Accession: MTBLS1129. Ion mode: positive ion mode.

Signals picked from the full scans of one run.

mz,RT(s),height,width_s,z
257.979,132,6.4e3,15,-
218.974,132,5.1e3,8,-
98.536,132,4.8e3,2,-
195.961,132,3.3e3,8,-
139.018,132,1.0e4,135,-
218.977,133,5.0e3,4,-
432.702,133,4.9e3,2,2
200.603,133,3.5e3,3,-
255.010,133,3.3e3,18,-
334.162,133,5.9e3,2,-
173.081,133,4.9e3,2,-
236.999,133,4.2e3,11,-
449.245,133,3.5e3,2,3
446.261,133,4.6e3,2,1
593.329,133,4.1e3,2,-
195.061,133,3.2e3,2,-
472.753,134,5.6e3,2,-
517.263,134,3.2e3,3,1
365.212,134,1.9e4,2,2
472.760,134,6.2e3,2,2
302.195,134,2.7e4,2,1
485.357,134,2.6e4,2,1
231.904,135,4.9e3,3,-
236.995,135,4.3e3,3,-
218.151,136,7.5e3,53,1
368.711,136,6.4e3,2,2
368.961,136,4.1e3,2,-
491.276,136,3.6e3,2,3
229.155,136,1.6e4,2,-
270.191,136,6.8e3,2,-
257.975,136,6.7e3,4,-
586.341,136,5.0e3,2,2
515.743,136,3.6e3,2,-
454.739,137,1.1e4,2,2
498.256,137,7.3e3,2,2
523.480,137,7.0e3,2,1
326.505,137,6.6e3,2,3
297.492,137,6.4e3,2,3
487.017,137,4.7e3,2,-
463.234,137,4.3e3,2,3
